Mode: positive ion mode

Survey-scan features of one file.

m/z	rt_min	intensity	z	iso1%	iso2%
507.145	4.06	1.8e4	-	-	-
506.975	4.06	1.3e4	-	-	-
995.922	4.06	1.3e4	-	-	-
606.352	4.06	1.3e4	-	-	-
506.145	4.06	1.2e4	-	-	-
608.952	4.06	1.2e4	-	-	-
507.973	4.06	1.0e4	-	-	-
503.478	4.06	9.5e3	-	-	-
759.972	4.07	4.9e4	2	130	-
608.379	4.07	3.8e4	-	-	-
609.376	4.07	3.7e4	-	-	-
760.728	4.07	3.4e4	-	-	-
749.719	4.07	3.1e4	-	-	-
603.577	4.07	2.1e4	-	-	-
601.565	4.07	2.1e4	-	-	-
614.553	4.07	1.9e4	-	-	-
757.206	4.07	1.6e4	-	-	-
513.821	4.07	1.6e4	-	-	-
615.155	4.07	1.4e4	-	-	-
607.371	4.07	1.4e4	-	-	-
757.462	4.07	1.3e4	-	-	-
610.151	4.07	1.2e4	-	-	-
607.950	4.07	1.1e4	-	-	-
616.558	4.07	1.1e4	-	-	-
514.818	4.07	1.1e4	-	-	-
503.309	4.07	1.1e4	-	-	-
514.140	4.07	9.9e3	-	-	-
761.213	4.07	4.2e4	2	133	-
617.387	4.07	3.4e4	-	-	-
614.755	4.07	3.3e4	-	-	-
513.655	4.07	2.9e4	-	-	-
773.717	4.07	2.9e4	-	-	-
514.481	4.07	2.5e4	-	-	-
762.964	4.07	2.4e4	-	-	-
514.647	4.07	2.3e4	-	-	-
622.184	4.07	2.3e4	-	-	-
522.647	4.07	2.3e4	-	-	-
773.959	4.07	2.2e4	-	-	-
614.953	4.07	1.8e4	-	-	-
617.757	4.07	1.7e4	-	-	-
510.645	4.07	1.7e4	-	-	-
755.967	4.07	1.6e4	-	-	-
766.972	4.07	1.6e4	-	-	-
633.980	4.07	1.5e4	-	-	-
626.562	4.07	1.4e4	-	-	-
614.355	4.07	1.4e4	-	-	-
624.975	4.07	1.3e4	-	-	-
763.210	4.07	1.3e4	-	-	-
772.220	4.08	4.8e4	2	123	-
618.179	4.08	4.0e4	1	45	-
622.980	4.08	3.9e4	-	-	-
617.183	4.08	3.7e4	-	-	-
771.734	4.08	3.5e4	-	-	-
521.820	4.08	3.5e4	-	-	-
520.989	4.08	3.3e4	3	50	-
772.975	4.08	3.3e4	2	76	-
521.991	4.08	3.0e4	-	-	-
521.646	4.08	2.9e4	-	-	-
623.359	4.08	2.9e4	1	50	-
518.154	4.08	2.9e4	1	48	-
621.194	4.08	2.8e4	-	-	-
520.823	4.08	2.6e4	3	118	-
630.991	4.08	2.4e4	-	-	-
606.978	4.08	2.1e4	-	-	-
623.758	4.08	2.1e4	-	-	-
517.986	4.08	1.9e4	3	81	-
520.168	4.08	1.8e4	-	-	-
777.972	4.08	1.5e4	-	-	-
517.503	4.08	1.3e4	-	-	-
776.708	4.08	1.2e4	-	-	-
520.005	4.08	1.1e4	-	-	-
774.949	4.08	9.7e3	-	-	-
783.228	4.08	5.6e4	2	111	-
528.330	4.08	5.5e4	3	49	-
529.159	4.08	5.3e4	-	-	-
770.984	4.08	4.9e4	2	142	-
781.989	4.08	4.7e4	2	138	-
528.161	4.08	4.1e4	3	96	-
631.784	4.08	4.0e4	-	-	-
625.989	4.08	3.9e4	-	-	-
528.990	4.08	3.7e4	-	-	-
783.979	4.08	3.4e4	2	88	-
623.574	4.08	3.1e4	-	-	-
527.508	4.08	2.8e4	-	-	-
525.323	4.08	2.6e4	3	106	-
626.781	4.08	2.4e4	-	-	-
526.151	4.08	2.1e4	3	83	-
526.318	4.08	2.1e4	-	-	-
760.588	4.08	1.9e4	-	-	-
635.366	4.08	1.9e4	1	65	-
634.365	4.08	1.5e4	-	-	-
785.225	4.08	1.5e4	-	-	-
785.955	4.08	1.4e4	-	-	-
794.234	4.09	5.3e4	2	135	-
792.990	4.09	4.9e4	-	-	-
634.796	4.09	4.0e4	-	-	-
536.326	4.09	3.8e4	-	-	-
795.725	4.09	3.8e4	-	-	-
640.591	4.09	3.8e4	-	-	-
794.987	4.09	3.7e4	-	-	-
784.722	4.09	3.5e4	-	-	-
532.665	4.09	3.5e4	3	89	-
638.804	4.09	3.2e4	-	-	-
537.155	4.09	3.1e4	3	66	-
525.492	4.09	3.0e4	-	-	-
532.013	4.09	2.8e4	-	-	-
795.473	4.09	2.7e4	2	94	-
532.172	4.09	2.7e4	-	-	-
534.674	4.09	2.4e4	3	155	-
641.371	4.09	2.3e4	-	-	-
527.672	4.09	2.2e4	-	-	-
627.985	4.09	2.0e4	-	-	-
529.816	4.09	2.0e4	3	137	-
533.163	4.09	1.9e4	-	-	-
798.715	4.09	1.6e4	-	-	-
797.213	4.09	1.5e4	-	-	-
644.171	4.09	1.5e4	-	-	-
525.155	4.09	1.3e4	-	-	-
723.447	4.09	1.2e4	-	-	-
787.711	4.09	9.4e3	-	-	-
542.180	4.09	5.6e4	3	65	-
535.502	4.09	5.0e4	3	123	-
540.167	4.09	4.9e4	-	-	-
643.604	4.09	4.6e4	-	-	-
532.827	4.09	4.2e4	-	-	-
543.340	4.09	3.7e4	-	-	-
643.803	4.09	3.5e4	-	-	-
635.789	4.09	3.4e4	-	-	-
644.595	4.09	3.3e4	-	-	-
806.483	4.09	3.3e4	2	99	-
534.841	4.09	3.2e4	3	73	-
537.320	4.09	3.2e4	3	56	-
533.658	4.09	2.9e4	-	-	-
640.969	4.09	2.7e4	-	-	-
643.396	4.09	2.5e4	-	-	-
639.792	4.09	2.1e4	-	-	-
651.393	4.09	1.7e4	-	-	-
533.489	4.09	1.7e4	-	-	-
641.570	4.09	1.7e4	-	-	-
544.660	4.10	5.6e4	-	-	-
803.999	4.10	5.0e4	-	-	-
546.682	4.10	4.2e4	3	55	-
547.334	4.10	4.0e4	3	131	-
540.000	4.10	3.8e4	3	87	-
806.731	4.10	3.8e4	-	-	-
816.997	4.10	3.7e4	-	-	-
542.017	4.10	3.6e4	3	85	-
540.998	4.10	3.3e4	-	-	-
649.978	4.10	3.3e4	-	-	-
657.405	4.10	2.9e4	-	-	-
539.516	4.10	2.9e4	-	-	-
541.160	4.10	2.9e4	-	-	-
544.492	4.10	2.8e4	-	-	-
536.012	4.10	2.7e4	-	-	-
647.607	4.10	2.6e4	-	-	-
542.675	4.10	2.5e4	-	-	-
660.585	4.10	2.3e4	-	-	-
653.178	4.10	2.1e4	-	-	-
661.785	4.10	1.9e4	-	-	-
650.379	4.10	1.8e4	-	-	-
539.669	4.10	1.7e4	-	-	-
809.215	4.10	1.7e4	-	-	-
645.370	4.10	1.6e4	-	-	-
652.981	4.10	1.5e4	-	-	-
555.318	4.10	1.5e4	-	-	-
810.997	4.10	1.3e4	2	115	-
545.312	4.10	1.2e4	-	-	-
816.251	4.10	5.4e4	2	128	-
658.200	4.10	4.4e4	-	-	-
551.506	4.10	4.3e4	-	-	-
551.999	4.10	4.1e4	-	-	-
549.348	4.10	3.6e4	2	65	-
658.783	4.10	3.6e4	-	-	-
817.737	4.10	3.5e4	-	-	-
546.673	4.10	3.4e4	-	-	-
548.166	4.10	3.2e4	-	-	-
653.599	4.10	3.0e4	-	-	-
658.982	4.10	3.0e4	-	-	-
817.488	4.10	2.7e4	2	122	-
546.521	4.10	2.5e4	2	91	-
660.785	4.10	2.3e4	-	-	-
820.481	4.10	1.8e4	-	-	-
559.822	4.10	1.3e4	-	-	-
554.840	4.11	5.3e4	3	67	-
554.676	4.11	5.3e4	3	85	-
827.255	4.11	5.2e4	2	118	-
559.338	4.11	4.6e4	3	64	-
826.018	4.11	4.6e4	2	163	-
558.846	4.11	4.5e4	-	-	-
555.670	4.11	4.5e4	-	-	-
667.008	4.11	4.4e4	-	-	-
554.024	4.11	4.4e4	-	-	-
661.416	4.11	4.1e4	-	-	-
828.006	4.11	3.6e4	-	-	-
667.588	4.11	3.5e4	-	-	-
658.583	4.11	3.2e4	-	-	-
828.495	4.11	3.1e4	2	101	-
551.833	4.11	2.9e4	-	-	-
667.789	4.11	2.9e4	-	-	-
555.504	4.11	2.5e4	-	-	-
